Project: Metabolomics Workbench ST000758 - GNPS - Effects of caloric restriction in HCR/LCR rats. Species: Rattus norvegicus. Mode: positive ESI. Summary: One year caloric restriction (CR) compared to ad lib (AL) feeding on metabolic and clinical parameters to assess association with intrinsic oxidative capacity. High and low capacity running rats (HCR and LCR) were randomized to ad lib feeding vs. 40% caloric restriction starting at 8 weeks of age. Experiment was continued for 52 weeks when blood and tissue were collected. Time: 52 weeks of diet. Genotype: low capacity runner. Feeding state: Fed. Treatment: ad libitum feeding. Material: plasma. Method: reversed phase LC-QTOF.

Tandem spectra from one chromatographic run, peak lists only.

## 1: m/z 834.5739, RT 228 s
576.2707 10
632.3295 11
660.3964 6
688.3954 9
761.4813 16
772.5287 4
817.5469 100
834.5748 50

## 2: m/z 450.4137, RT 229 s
59.0628 46
60.0637 9
89.0624 7
151.0975 17
197.2256 5
347.3152 100
409.3542 5
433.3196 5
433.3936 33
450.4120 54

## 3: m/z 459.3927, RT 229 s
59.0638 100
69.0482 18
184.0732 32
338.9694 8
354.9760 24
401.3470 43
423.2364 35
459.3974 73

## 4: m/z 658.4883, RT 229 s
133.0636 5
177.0901 27
365.3265 2
369.3541 23
383.3354 6
459.2534 8
465.3534 6
581.3591 4
641.4391 3
658.4836 100

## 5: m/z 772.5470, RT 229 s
184.0729 24
754.5366 92
772.5442 100

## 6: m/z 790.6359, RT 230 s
184.0729 100
185.0760 9
400.3576 81
650.4398 24
690.4686 30
754.5336 6
772.5475 39
788.0168 4

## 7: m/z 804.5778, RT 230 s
177.0908 1
184.0730 9
413.2665 12
414.2686 13
754.5084 1
754.5425 3
772.5470 9
786.5595 15
787.4999 1
804.5664 100

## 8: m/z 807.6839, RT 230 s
184.0752 2
407.3510 19
415.2031 1
417.3492 1
425.3582 22
747.4579 2
775.5470 1
789.5640 6
789.6092 1
807.6819 100

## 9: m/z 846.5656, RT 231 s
184.0720 50
620.3860 6
663.4915 10
702.4343 10
787.4937 4
788.5417 30
814.5594 5
828.5509 100

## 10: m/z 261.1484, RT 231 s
98.9767 100
99.9795 19
140.0001 39
141.0034 11
158.9911 22
159.0344 38
159.9965 28
177.0074 21
201.0168 6
218.9842 7

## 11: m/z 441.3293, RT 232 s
132.1519 33
149.0205 18
184.0717 72
216.9225 14
320.9742 52
383.3176 38
423.3647 40
424.4021 100
441.3357 31

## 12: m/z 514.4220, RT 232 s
88.1119 31
88.1253 5
125.0590 5
149.0251 9
384.3268 6
423.3879 6
479.3713 96
514.4238 100

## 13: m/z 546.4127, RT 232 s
369.3492 100
383.3316 9
427.3087 5
487.2892 4
529.3791 8
546.4102 20

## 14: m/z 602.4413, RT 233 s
135.1168 6
161.1366 4
195.1285 5
212.1227 4
369.3498 100
370.3549 7
371.3586 9
383.3316 10
567.4160 7
585.4089 21

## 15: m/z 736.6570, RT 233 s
184.0746 5
369.3510 7
391.2828 17
401.1952 19
401.3430 100
676.4229 4
718.4599 6

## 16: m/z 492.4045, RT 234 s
102.1283 100
251.0480 13
307.1091 32
363.1726 44
419.2376 39
475.2924 63
492.4039 53

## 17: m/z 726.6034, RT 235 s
149.0225 31
167.0319 12
279.1575 10
335.1281 5
369.3552 12
391.2852 100
397.2906 5
666.4048 4
691.5027 5
708.4437 8

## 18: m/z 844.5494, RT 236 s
184.0728 8
661.4817 6
785.4694 5
808.5761 11
826.5851 23
844.5543 100

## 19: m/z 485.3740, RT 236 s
59.0620 32
172.9755 5
216.9679 5
232.9982 4
258.8775 6
365.1731 5
383.3373 28
425.3882 5
485.3756 100

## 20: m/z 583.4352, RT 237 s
135.1141 7
369.3542 100
383.3161 7
383.3328 20
523.3828 4
523.4006 6
525.3737 8
583.4296 37

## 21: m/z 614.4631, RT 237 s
177.0905 32
319.2021 2
367.3375 3
369.3499 8
370.3589 3
383.3344 8
415.2344 6
467.3688 3
596.4434 5
614.4646 100

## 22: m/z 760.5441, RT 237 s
184.0728 25
742.5353 100
760.5468 79

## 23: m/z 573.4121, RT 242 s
161.1338 13
369.3495 46
370.3535 33
370.3714 13
372.8497 10
383.3350 33
384.3344 80
531.2566 16
556.3911 12
573.4123 100

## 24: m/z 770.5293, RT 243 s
184.0730 14
411.2701 1
479.2588 1
589.4944 1
711.4620 1
734.5516 1
752.5136 20
753.4918 1
770.5273 100

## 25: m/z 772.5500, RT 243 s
184.0734 24
754.5346 56
772.5442 100

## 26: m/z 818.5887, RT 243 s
184.0731 12
635.4657 2
674.4295 1
759.4518 3
782.5231 2
786.5074 1
800.5795 12
801.5366 1
815.9084 1
818.5831 100

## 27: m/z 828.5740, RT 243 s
184.0718 75
645.4971 13
775.5435 8
778.5310 17
778.5573 11
792.5672 21
793.5518 7
796.5403 65
810.5107 10
810.5789 100

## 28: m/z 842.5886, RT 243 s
184.0732 17
674.4379 4
806.5659 37
824.5771 74
842.5847 100

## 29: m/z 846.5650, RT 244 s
184.0736 17
828.5540 78
846.5610 100

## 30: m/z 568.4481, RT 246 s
102.1277 30
508.3743 4
515.4333 2
551.4114 2
551.4526 2
568.4460 100

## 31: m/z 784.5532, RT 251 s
184.0728 20
367.3353 4
383.3311 5
393.2971 6
394.3007 7
766.5339 88
784.5491 100

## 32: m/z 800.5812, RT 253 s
184.0732 23
391.2840 5
392.2873 7
393.2897 4
782.5663 100
800.5751 78

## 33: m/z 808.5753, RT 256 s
184.0733 42
279.1567 4
383.3304 9
391.2823 18
401.3414 5
749.4830 4
755.5392 7
790.5342 54
790.5665 100

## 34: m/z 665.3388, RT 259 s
119.0852 21
237.1653 62
307.1192 21
370.3480 24
383.3294 27
605.3934 25
607.4606 62
612.4737 100
630.4892 79
647.4153 52

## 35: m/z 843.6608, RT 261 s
184.0737 44
660.5340 4
675.4433 15
784.4673 4
807.5717 46
825.5844 100
843.6541 91

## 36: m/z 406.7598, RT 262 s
163.0168 4
317.1783 100
335.1902 31
353.1952 5
397.7565 18
406.7611 25

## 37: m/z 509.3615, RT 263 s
119.0264 12
141.0122 11
141.0253 2
284.9861 3
429.3204 4
492.3055 2
509.3562 100

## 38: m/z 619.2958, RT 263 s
117.0108 8
233.0991 6
361.1610 8
369.3503 20
370.3541 22
383.3340 12
392.2940 6
589.2974 15
601.4363 8
619.2914 100

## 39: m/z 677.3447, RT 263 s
59.0664 12
184.0782 17
353.2283 6
368.3470 6
398.4017 6
617.1618 16
617.2039 60
677.3485 100

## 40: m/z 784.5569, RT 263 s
184.0725 20
367.3380 5
369.3486 4
383.3308 11
749.5327 5
766.5363 93
784.5505 100

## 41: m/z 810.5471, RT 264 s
184.0727 11
312.3238 1
367.3363 2
383.3351 2
627.4611 2
751.4473 7
757.5488 3
775.5546 4
792.5461 29
810.5455 100

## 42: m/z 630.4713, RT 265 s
367.3384 5
369.3534 100
383.3432 4
385.3424 5
595.4429 13
613.4443 6
630.4724 40

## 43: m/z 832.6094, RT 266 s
184.0736 45
756.5533 100
774.5674 76
782.5670 29
800.5814 42
814.5775 34

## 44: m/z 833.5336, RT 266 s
184.0730 35
219.1757 7
704.3882 7
756.5529 12
757.5582 100
774.5656 8
775.5698 70
783.5735 23
801.5870 32
815.5782 26

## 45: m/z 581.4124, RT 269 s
369.3511 9
383.3301 100
384.3705 24

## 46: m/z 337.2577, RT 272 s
184.1451 5
214.9599 25
216.9489 36
234.9612 11
279.0986 41
319.3017 31
320.2936 25
337.2563 100

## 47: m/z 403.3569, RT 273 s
111.1172 7
159.1227 12
171.1184 7
184.0765 39
187.1536 8
343.3503 14
344.3599 16
345.3559 8
367.3321 68
385.3459 100

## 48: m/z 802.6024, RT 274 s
184.0735 19
185.0777 4
369.3535 5
784.5752 100

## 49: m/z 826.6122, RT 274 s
184.0734 20
808.5802 100

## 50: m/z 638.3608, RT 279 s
453.1222 5
509.1851 21
565.2468 15
621.3096 100

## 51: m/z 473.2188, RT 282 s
147.0216 8
165.0301 4
229.0042 4
305.0358 4
305.1276 5
361.0968 9
361.1948 10
417.1606 100
417.2545 6
473.2232 42

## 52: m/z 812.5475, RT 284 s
184.0739 14
794.5648 34
812.5471 100

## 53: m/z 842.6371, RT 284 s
184.0738 100
672.4602 5
702.4694 8
742.4990 38
806.5674 13
824.5780 90
839.8822 6

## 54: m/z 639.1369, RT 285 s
335.1778 9
336.1817 10
453.1234 9
454.1271 11
509.1851 21
510.1877 26
565.2479 12
566.2503 33
621.3101 15
622.3119 100

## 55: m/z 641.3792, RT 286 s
511.1914 12
512.1953 17
567.2505 6
568.2579 17
623.3142 6
624.3200 100

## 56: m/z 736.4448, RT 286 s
116.0742 2
116.1439 51
369.3528 5
383.3311 3
509.1882 2
621.3132 13
623.3189 6
683.5278 3
736.4435 100

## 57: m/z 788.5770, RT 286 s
184.0733 21
770.5693 100
788.5801 57

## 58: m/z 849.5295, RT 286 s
184.0735 23
219.1739 10
534.1937 4
831.5706 100

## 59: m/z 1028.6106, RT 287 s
509.1855 4
565.2466 8
621.3102 100
638.3352 38
1028.6106 14

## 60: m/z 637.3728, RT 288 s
335.1761 7
453.1226 7
509.1835 29
565.2489 22
581.2386 7
621.3113 100

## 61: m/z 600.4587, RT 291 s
367.3349 11
369.3511 100
600.4619 31

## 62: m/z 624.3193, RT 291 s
272.2089 3
369.3543 9
454.1268 2
455.1297 3
456.1296 3
511.1891 9
512.1920 17
567.2597 4
568.2568 12
624.3174 100

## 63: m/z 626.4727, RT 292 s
128.0703 10
258.1304 4
369.3509 29
381.3495 2
383.3376 2
433.3985 2
591.4448 6
609.3288 2
609.4411 2
626.4763 100

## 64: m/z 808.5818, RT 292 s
184.0725 18
790.5699 61
808.5789 100

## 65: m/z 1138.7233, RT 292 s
565.2471 6
621.3092 100
638.3365 54
1138.7202 24

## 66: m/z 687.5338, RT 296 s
184.0735 30
319.1517 1
369.3517 3
370.3578 3
627.3176 20
645.3275 15
646.2960 2
652.4630 2
670.4836 1
687.5398 100

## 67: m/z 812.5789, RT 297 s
184.0735 22
794.5698 100
812.5729 89

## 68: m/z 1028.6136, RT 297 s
391.2845 31
565.2473 7
621.3101 100
638.3351 36
1028.6184 31

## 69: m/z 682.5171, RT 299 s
369.3517 12
383.2413 12
493.3895 23
510.1866 6
566.2531 17
609.2728 11
621.3083 9
622.3145 77
665.3347 6
682.5181 100

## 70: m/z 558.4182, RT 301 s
325.2856 8
365.3193 22
367.3329 12
369.3593 17
370.3533 8
370.3723 6
371.3654 18
383.3304 100
523.4875 7
541.3962 17

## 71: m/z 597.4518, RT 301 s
189.1558 3
213.0763 4
219.1741 13
367.3349 8
369.3571 35
383.3280 12
384.3376 6
562.5007 13
597.4528 100

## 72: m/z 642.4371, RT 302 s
105.0704 12
227.1274 9
313.2740 15
351.2512 10
467.3712 12
507.4037 21
589.4837 38
607.4868 13
625.4050 100
642.4385 48

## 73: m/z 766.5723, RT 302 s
367.3344 23
369.3531 17
383.3303 100
384.3366 15
413.2673 17
713.5121 12
731.5082 14
731.5439 9
748.5302 30
749.5351 46

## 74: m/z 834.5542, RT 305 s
184.0738 39
553.3467 6
651.4995 9
771.5105 4
774.5186 5
775.4930 17
799.5253 5
816.5875 100

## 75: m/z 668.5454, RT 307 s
227.1278 20
339.2893 25
351.2523 26
363.1760 19
493.3878 32
533.4154 26
615.4993 92
633.5056 41
651.3788 100
668.5400 69

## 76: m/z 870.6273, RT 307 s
149.0227 13
184.0734 28
391.2850 100
445.3661 9
687.5002 27
794.5571 8
811.4844 38
812.5693 11
838.5721 8
852.6108 34

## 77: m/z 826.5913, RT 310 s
184.0738 18
808.5857 100
826.5938 58

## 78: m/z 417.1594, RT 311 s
125.0056 5
143.0991 5
184.0714 50
229.0004 13
271.2028 12
357.2495 8
357.2615 8
395.3108 6
400.2551 9
417.1636 100

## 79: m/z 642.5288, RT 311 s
277.2179 6
313.2748 24
351.2563 7
367.3395 7
369.3522 19
467.3741 46
507.4055 60
589.4805 31
607.4850 33
642.5234 100

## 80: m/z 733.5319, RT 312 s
184.0744 10
365.1838 7
369.3521 20
383.3289 46
384.3250 6
385.3368 4
675.5500 8
697.5157 7
715.5523 6
733.5337 100

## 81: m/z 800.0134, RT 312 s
125.0016 4
149.0225 5
184.0726 100
185.0752 8
369.3480 6
391.2855 12
392.2866 10
497.3427 4
781.5543 88
782.5635 11

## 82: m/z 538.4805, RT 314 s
85.0302 2
108.0483 4
152.0392 7
153.0425 2
369.3539 5
370.3570 28
505.1061 2
521.3864 21
521.4253 2
538.4830 100

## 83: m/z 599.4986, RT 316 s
286.2426 2
313.2732 12
369.3529 8
370.3542 5
546.4549 6
564.4742 6
564.4991 2
581.4535 2
597.5746 2
599.5035 100

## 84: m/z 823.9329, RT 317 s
184.0733 100
185.0753 6
640.4940 10
641.5046 5
764.4873 19
765.5013 13
799.5456 7
805.5552 42
806.5693 66
806.6124 7

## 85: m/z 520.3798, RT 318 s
108.0504 7
152.0376 19
161.1338 10
233.2274 6
247.2399 5
351.2901 6
369.3495 100
387.3527 6
503.4025 6
520.3726 8

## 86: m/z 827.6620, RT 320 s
184.0739 20
809.5867 100

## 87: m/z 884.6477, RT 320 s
184.0738 16
808.5820 100
826.5887 52
834.5966 6
849.6174 6
866.5636 5

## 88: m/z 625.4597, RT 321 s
311.2628 4
335.2615 3
336.2593 4
339.2919 3
369.3549 6
565.4197 7
572.4714 20
590.4842 32
607.4810 4
625.4554 100

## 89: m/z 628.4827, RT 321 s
161.1275 5
367.3432 6
369.3502 100
370.3619 7
371.0963 9
383.3440 5
383.3666 22
397.3785 6
587.1821 37
611.4872 6

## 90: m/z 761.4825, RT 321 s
163.1107 3
179.1055 2
219.1734 49
576.2693 2
632.3314 18
688.3948 24
703.5753 2
743.5311 3
744.4597 19
761.4874 100

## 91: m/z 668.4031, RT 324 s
159.0811 11
253.1207 8
339.2883 9
369.3532 12
493.3870 19
533.4183 28
539.2549 17
595.3142 70
633.5009 24
651.3824 100

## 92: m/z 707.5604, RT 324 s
184.0707 50
341.3689 47
366.3722 100
367.3776 65
370.3469 52
383.3256 61
524.5018 45
631.3229 76
647.4198 77
648.4860 97

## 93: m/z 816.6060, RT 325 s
184.0728 25
369.3510 7
798.5959 100

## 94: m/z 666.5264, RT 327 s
293.2112 25
339.2835 8
339.2974 5
367.2489 11
369.3483 6
549.4072 5
631.4935 100
649.3432 18
649.4995 9

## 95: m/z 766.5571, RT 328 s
184.0724 60
293.2090 23
367.3350 25
383.3294 100
493.2815 23
605.4792 54
713.5320 23
731.5280 29
748.5363 20
749.5338 60

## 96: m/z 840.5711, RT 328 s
184.0725 10
369.3492 1
431.3499 4
432.3544 5
433.3542 4
605.4833 1
780.5583 2
822.5974 32
840.5786 100

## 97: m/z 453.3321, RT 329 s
88.1128 2
187.0368 27
453.3331 100

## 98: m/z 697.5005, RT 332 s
369.3426 3
370.3535 4
383.3283 10
598.4498 3
600.4609 3
662.4724 11
679.4738 3
680.4437 3
680.4942 8
697.5034 100

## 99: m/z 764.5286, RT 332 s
293.2093 36
369.3514 26
383.3317 100
465.2874 28
579.5397 31
605.4756 58
631.4995 27
729.5436 38
746.5921 28
747.5182 84

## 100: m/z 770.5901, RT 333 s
367.2075 8
367.3340 80
369.3513 62
383.3318 16
384.3351 10
385.3434 13
717.5428 13
735.5489 31
753.5598 20
770.5827 100
